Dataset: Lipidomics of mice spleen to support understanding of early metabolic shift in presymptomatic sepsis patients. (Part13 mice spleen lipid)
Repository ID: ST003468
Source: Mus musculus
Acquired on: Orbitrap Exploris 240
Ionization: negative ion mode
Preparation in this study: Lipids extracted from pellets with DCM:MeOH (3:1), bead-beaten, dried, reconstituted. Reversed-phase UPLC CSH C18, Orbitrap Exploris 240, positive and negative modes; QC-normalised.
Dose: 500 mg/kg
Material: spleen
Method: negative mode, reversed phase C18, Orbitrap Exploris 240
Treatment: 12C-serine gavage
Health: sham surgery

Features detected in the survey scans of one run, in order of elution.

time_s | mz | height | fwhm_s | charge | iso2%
260 | 867.517 | 2.3e5 | 5 | 1 | 24
260 | 261.892 | 1.9e5 | 40 | - | -
260 | 263.889 | 1.3e5 | 40 | - | -
261 | 854.497 | 2.2e5 | 5 | 1 | 19
261 | 798.127 | 1.5e5 | 7 | - | -
261 | 574.451 | 1.4e5 | 4 | 1 | -
261 | 878.142 | 1.1e5 | 3 | - | -
261 | 934.064 | 1.1e5 | 5 | - | -
262 | 907.112 | 5.7e5 | 7 | 1 | -
262 | 924.037 | 5.3e5 | 7 | 1 | 89
262 | 789.144 | 1.9e5 | 7 | 1 | 69
262 | 938.090 | 1.8e5 | 8 | 1 | -
262 | 819.517 | 3.7e5 | 5 | 1 | 18
264 | 905.978 | 4.2e5 | 7 | 1 | 66
264 | 903.980 | 2.7e5 | 7 | 1 | -
264 | 940.089 | 1.5e5 | 7 | - | -
264 | 930.060 | 1.4e5 | 6 | - | -
264 | 909.110 | 1.4e5 | 7 | 1 | -
264 | 803.104 | 4.5e5 | 5 | 1 | 56
264 | 824.145 | 1.3e5 | 10 | 1 | -
265 | 850.037 | 7.7e5 | 9 | 1 | 85
265 | 831.113 | 6.9e5 | 8 | 1 | 58
265 | 799.139 | 2.4e5 | 6 | - | -
265 | 888.011 | 1.5e5 | 7 | 1 | 59
265 | 828.095 | 1.1e5 | 10 | - | -
266 | 875.142 | 4.8e5 | 9 | 1 | 43
266 | 860.066 | 4.3e5 | 9 | 1 | 70
266 | 203.087 | 2.8e5 | 10 | - | -
266 | 837.489 | 1.6e5 | 5 | 1 | -
266 | 886.013 | 1.3e5 | 9 | - | -
266 | 203.074 | 1.1e5 | 7 | - | -
266 | 639.128 | 3.4e5 | 5 | 1 | 44
266 | 761.996 | 2.6e5 | 5 | 1 | -
266 | 786.998 | 2.5e5 | 5 | 1 | 77
266 | 797.126 | 2.4e5 | 10 | - | -
266 | 1188.252 | 1.5e5 | 3 | 1 | 85
266 | 887.016 | 1.2e5 | 3 | - | -
267 | 784.049 | 7.4e5 | 5 | 1 | 43
267 | 788.074 | 6.4e5 | 5 | 1 | 77
267 | 824.003 | 4.9e5 | 5 | 1 | 72
267 | 813.974 | 3.9e5 | 5 | 1 | 99
267 | 780.045 | 3.8e5 | 5 | 1 | 42
267 | 593.122 | 3.1e5 | 5 | 1 | 33
267 | 778.049 | 2.4e5 | 5 | 1 | -
267 | 769.148 | 2.4e5 | 5 | 1 | 48
267 | 720.992 | 1.8e5 | 4 | 1 | -
267 | 772.025 | 1.8e5 | 5 | 1 | -
267 | 722.049 | 1.6e5 | 5 | 1 | 53
267 | 834.032 | 1.6e5 | 5 | 1 | 48
267 | 683.135 | 1.5e5 | 4 | - | -
267 | 1097.201 | 1.5e5 | 3 | 1 | 104
267 | 718.995 | 1.4e5 | 5 | 1 | -
267 | 801.049 | 1.4e5 | 4 | 1 | 46
267 | 776.971 | 1.4e5 | 5 | - | -
267 | 1187.250 | 1.3e5 | 3 | - | -
267 | 746.026 | 1.2e5 | 5 | 1 | 63
267 | 866.051 | 1.2e5 | 5 | 1 | 82
267 | 729.024 | 1.1e5 | 5 | 1 | 79
268 | 695.129 | 4.2e5 | 5 | 1 | 38
268 | 817.970 | 2.3e5 | 5 | 1 | -
268 | 798.099 | 2.2e5 | 4 | 1 | 62
268 | 714.054 | 1.7e5 | 5 | 1 | 77
268 | 805.076 | 1.6e5 | 4 | 1 | 51
268 | 955.121 | 1.2e5 | 5 | - | -
268 | 953.122 | 1.1e5 | 5 | 1 | -
268 | 771.108 | 1.1e5 | 5 | - | -
268 | 704.026 | 2.2e5 | 5 | 1 | 105
268 | 905.518 | 1.9e5 | 5 | 1 | -
268 | 708.021 | 1.1e5 | 4 | 1 | -
270 | 618.477 | 1.8e5 | 5 | 1 | -
270 | 346.177 | 2.6e5 | 5 | 1 | -
274 | 789.144 | 9.9e4 | 4 | 1 | 50
275 | 843.517 | 1.8e5 | 5 | 1 | -
276 | 819.518 | 1.7e5 | 6 | 1 | 19
277 | 830.497 | 1.6e5 | 5 | 1 | 21
277 | 303.939 | 1.2e5 | 15 | - | -
277 | 725.121 | 1.0e5 | 7 | 1 | 44
278 | 848.058 | 2.0e5 | 7 | 1 | 92
278 | 829.134 | 1.7e5 | 6 | 1 | 52
278 | 744.047 | 1.1e5 | 7 | - | -
278 | 207.837 | 4.2e5 | 40 | - | -
279 | 858.087 | 1.9e5 | 6 | 1 | 62
280 | 869.533 | 4.6e5 | 5 | 1 | 17
281 | 219.845 | 7.0e5 | 55 | - | -
281 | 881.518 | 1.9e5 | 5 | 1 | 16
281 | 209.834 | 1.7e5 | 39 | - | -
282 | 695.129 | 1.2e5 | 3 | - | -
284 | 922.027 | 6.2e5 | 10 | 1 | -
284 | 906.062 | 4.4e5 | 10 | - | -
284 | 909.060 | 2.5e5 | 9 | - | -
284 | 917.169 | 2.0e5 | 2 | - | -
284 | 897.080 | 6.3e5 | 9 | - | -
284 | 878.156 | 6.2e5 | 8 | 1 | -
284 | 203.074 | 5.7e5 | 4 | - | -
284 | 943.068 | 5.3e5 | 8 | - | -
284 | 891.090 | 3.2e5 | 6 | - | -
284 | 294.885 | 1.6e5 | 48 | - | -
285 | 888.050 | 8.6e5 | 10 | - | -
285 | 201.071 | 3.3e5 | 5 | - | -
285 | 378.918 | 2.4e5 | 12 | - | -
285 | 917.086 | 2.2e5 | 8 | - | -
285 | 971.100 | 2.0e5 | 5 | - | -
285 | 864.193 | 1.9e5 | 6 | - | -
285 | 916.090 | 1.8e5 | 8 | - | -
285 | 421.227 | 1.7e5 | 6 | - | -
286 | 297.047 | 6.5e5 | 5 | - | -
286 | 944.066 | 6.1e5 | 8 | 1 | 30
286 | 871.183 | 5.2e5 | 5 | 1 | -
286 | 828.195 | 4.4e5 | 5 | - | -
286 | 915.191 | 3.6e5 | 5 | - | -
286 | 848.087 | 3.4e5 | 4 | 1 | -
286 | 847.086 | 3.2e5 | 5 | - | -
286 | 845.164 | 2.8e5 | 7 | - | -
286 | 838.175 | 2.6e5 | 5 | 1 | 89
286 | 581.140 | 2.1e5 | 5 | - | -
286 | 783.187 | 1.9e5 | 5 | - | -
286 | 928.065 | 1.9e5 | 9 | - | -
286 | 918.167 | 1.6e5 | 9 | - | -
286 | 795.517 | 4.0e5 | 6 | 1 | -
286 | 924.143 | 3.4e5 | 6 | 1 | 60
286 | 923.142 | 3.3e5 | 8 | - | -
286 | 227.494 | 3.2e5 | 5 | - | -
286 | 857.115 | 3.2e5 | 5 | - | -
286 | 859.113 | 2.6e5 | 3 | - | -
286 | 941.145 | 2.6e5 | 9 | - | -
286 | 886.115 | 2.5e5 | 6 | 1 | -
286 | 248.900 | 1.7e5 | 11 | - | -
286 | 785.188 | 1.6e5 | 5 | - | -
287 | 898.079 | 3.7e5 | 8 | 1 | -
287 | 847.161 | 3.3e5 | 7 | 1 | -
287 | 837.173 | 2.6e5 | 5 | - | -
287 | 953.096 | 2.6e5 | 6 | 1 | -
287 | 638.833 | 1.4e5 | 7 | - | -
287 | 889.171 | 1.6e5 | 4 | - | -
288 | 880.060 | 3.5e5 | 9 | 1 | -
288 | 890.091 | 3.0e5 | 8 | - | -
288 | 917.168 | 2.2e5 | 5 | - | -
288 | 915.089 | 2.2e5 | 8 | - | -
289 | 942.068 | 5.3e5 | 8 | - | -
289 | 889.049 | 4.0e5 | 10 | 1 | -
289 | 618.477 | 1.7e5 | 3 | - | -
289 | 918.032 | 6.9e5 | 10 | 1 | -
289 | 905.062 | 5.5e5 | 9 | - | -
289 | 907.059 | 5.1e5 | 10 | 1 | -
289 | 943.144 | 1.3e5 | 4 | - | -
289 | 962.070 | 1.2e5 | 3 | - | -
289 | 910.059 | 1.2e5 | 3 | - | -
289 | 986.111 | 1.1e5 | 3 | - | -
289 | 890.172 | 1.1e5 | 3 | - | -
291 | 887.504 | 1.1e5 | 4 | - | -
292 | 695.129 | 1.9e5 | 5 | 1 | 35
292 | 704.025 | 1.1e5 | 5 | 1 | 100
293 | 407.295 | 1.1e5 | 4 | 1 | -
295 | 974.019 | 1.8e5 | 4 | 1 | 77
295 | 937.014 | 1.6e5 | 5 | 1 | 82
295 | 919.164 | 1.3e5 | 5 | - | -
295 | 699.095 | 1.3e5 | 5 | - | -
295 | 787.147 | 9.9e4 | 5 | 1 | -
296 | 905.978 | 8.1e5 | 5 | 1 | 69
296 | 903.980 | 5.7e5 | 5 | 1 | -
296 | 857.131 | 4.8e5 | 5 | 1 | 62
296 | 779.115 | 4.3e5 | 5 | 1 | 90
296 | 877.114 | 3.6e5 | 4 | 1 | 74
296 | 938.090 | 2.8e5 | 5 | 1 | 81
296 | 934.065 | 2.6e5 | 5 | 1 | 69
296 | 806.134 | 2.2e5 | 4 | 1 | 64
296 | 871.007 | 1.8e5 | 5 | 1 | 50
296 | 965.990 | 1.5e5 | 5 | 1 | 73
296 | 869.009 | 1.5e5 | 5 | 1 | -
296 | 963.989 | 1.3e5 | 5 | 1 | -
296 | 912.017 | 1.2e5 | 5 | - | -
296 | 913.015 | 1.1e5 | 5 | - | -
297 | 845.533 | 7.3e5 | 5 | 1 | 15
297 | 930.062 | 1.9e5 | 6 | 1 | -
297 | 799.140 | 1.2e5 | 10 | 1 | 57
297 | 818.066 | 1.1e5 | 7 | 1 | 81
301 | 566.442 | 1.4e5 | 5 | 1 | -
303 | 871.548 | 1.2e5 | 5 | 1 | 16
307 | 953.121 | 1.3e5 | 5 | - | -
307 | 803.105 | 1.1e5 | 5 | 1 | 62
307 | 588.467 | 2.1e5 | 5 | 1 | -
308 | 954.122 | 1.3e5 | 5 | 1 | 55
309 | 728.107 | 5.1e5 | 6 | 1 | 72
309 | 718.046 | 4.5e5 | 6 | 1 | 11
309 | 564.129 | 2.0e5 | 3 | 1 | -
309 | 745.502 | 1.6e5 | 6 | 1 | -
309 | 788.074 | 1.5e5 | 4 | 1 | 68
309 | 727.034 | 1.4e5 | 7 | 1 | 73
309 | 702.030 | 1.3e5 | 7 | 1 | -
309 | 720.079 | 1.1e5 | 7 | - | -
309 | 708.021 | 8.2e5 | 6 | 1 | 26
309 | 667.135 | 6.5e5 | 6 | 1 | 42
309 | 764.037 | 4.3e5 | 5 | 1 | 67
309 | 563.129 | 3.0e5 | 5 | - | -
309 | 693.997 | 2.7e5 | 6 | 1 | 104
309 | 697.992 | 2.0e5 | 7 | 1 | 24
309 | 709.181 | 1.6e5 | 6 | 1 | 38
309 | 769.147 | 1.4e5 | 5 | 1 | 54
309 | 662.084 | 1.3e5 | 5 | 1 | 40
309 | 758.004 | 1.2e5 | 5 | 1 | -
